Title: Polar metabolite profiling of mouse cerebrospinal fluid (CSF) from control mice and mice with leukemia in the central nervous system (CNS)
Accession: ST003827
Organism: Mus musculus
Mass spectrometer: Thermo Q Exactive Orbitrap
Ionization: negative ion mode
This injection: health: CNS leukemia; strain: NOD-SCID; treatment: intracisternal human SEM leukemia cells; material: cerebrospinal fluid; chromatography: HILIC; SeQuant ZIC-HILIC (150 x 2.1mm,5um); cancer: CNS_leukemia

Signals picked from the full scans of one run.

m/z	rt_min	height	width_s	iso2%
147.020	2.82	6.1e6	78	-
170.001	2.85	5.6e6	16	-
178.992	2.93	1.7e8	81	-
148.994	2.93	1.0e8	81	5
105.019	2.93	1.1e7	37	-
180.988	2.93	8.0e6	78	-
164.989	2.93	7.5e6	80	-
94.981	2.93	6.1e6	38	-
446.972	2.96	7.2e7	53	8
222.982	2.96	6.9e7	63	-
193.008	2.96	6.2e7	83	5
150.002	2.96	2.0e7	80	-
122.007	2.96	1.5e7	80	-
100.040	2.96	1.1e7	11	-
179.995	3.01	1.3e7	83	-
223.985	3.01	5.7e6	65	-
227.020	3.06	9.8e6	13	-
121.030	3.17	1.2e7	18	-
197.987	3.25	4.0e7	21	-
89.024	3.38	1.0e7	6	-
117.056	3.38	9.4e6	27	-
94.981	3.38	6.0e6	21	-
135.030	3.41	1.9e7	22	-
459.913	3.41	1.1e7	32	-
117.019	3.41	9.6e6	14	-
161.009	3.41	5.8e6	16	-
458.910	3.44	6.6e7	31	-
460.905	3.44	1.2e7	32	-
381.971	3.44	1.1e7	24	-
124.991	3.44	6.8e6	6	-
126.968	3.52	8.5e6	13	-
166.999	3.52	7.1e6	19	-
124.992	3.54	1.2e7	13	-
89.025	3.54	5.7e6	13	-
365.976	3.57	1.4e7	25	9
410.961	3.59	1.6e7	16	-
338.958	3.60	1.6e7	38	-
122.991	3.60	1.3e7	11	-
429.936	3.60	9.2e6	36	-
105.019	3.60	9.0e6	30	-
123.056	3.65	6.1e6	40	-
426.938	3.67	4.2e8	37	13
520.964	3.67	1.5e7	14	14
94.981	3.67	5.6e6	32	-
153.067	3.67	5.6e6	46	-
110.991	3.70	1.4e7	11	-
101.024	3.70	1.1e7	6	-
292.965	3.72	1.8e7	52	-
111.009	3.73	1.1e7	6	-
135.056	3.73	9.1e6	22	-
126.968	3.78	1.3e7	8	-
130.023	3.78	9.1e6	13	-
185.965	3.78	5.8e6	57	-
129.019	3.81	1.6e8	13	-
169.992	3.81	5.3e7	24	-
382.948	3.81	8.0e6	51	-
73.029	3.81	7.4e6	11	-
153.992	3.81	5.8e6	6	-
228.951	3.83	2.1e7	45	-
99.009	3.83	1.8e7	13	-
107.991	3.83	1.1e7	22	-
186.957	3.86	8.1e6	55	-
110.991	3.89	3.0e7	6	-
139.989	3.89	8.2e6	10	-
184.961	3.91	8.7e7	59	-
154.963	3.94	3.7e7	63	-
126.968	3.94	1.4e7	36	-
117.019	3.94	1.2e7	10	-
153.992	3.94	7.6e6	10	-
110.991	3.99	3.5e7	6	-
822.914	4.07	1.2e7	59	-
153.992	4.07	7.4e6	6	-
258.000	4.20	5.9e6	12	-
110.991	4.31	4.2e7	19	-
153.992	4.31	9.7e6	8	-
153.992	4.33	9.7e6	11	-
152.989	4.36	2.2e8	122	-
124.994	4.36	1.4e7	103	-
110.991	4.39	4.9e7	24	-
107.991	4.39	1.8e7	114	-
135.986	4.39	6.8e6	120	-
87.885	4.41	1.7e7	32	-
258.000	4.49	7.5e6	90	-
153.992	4.55	9.7e6	14	-
257.963	4.55	8.2e6	25	-
211.025	4.55	6.0e6	11	-
395.172	4.55	5.4e6	8	-
227.005	4.62	1.9e7	101	-
129.019	4.62	6.7e6	19	-
258.091	4.65	5.4e6	21	-
273.976	4.68	5.3e7	111	-
230.990	4.68	3.6e7	107	-
200.018	4.68	2.4e7	109	-
199.983	4.68	9.9e6	108	-
153.992	4.68	9.5e6	6	-
138.986	4.70	3.8e8	113	-
153.993	4.70	8.9e6	6	-
168.984	4.70	5.8e6	41	-
257.982	4.73	2.8e9	111	9
229.987	4.73	2.7e8	110	-
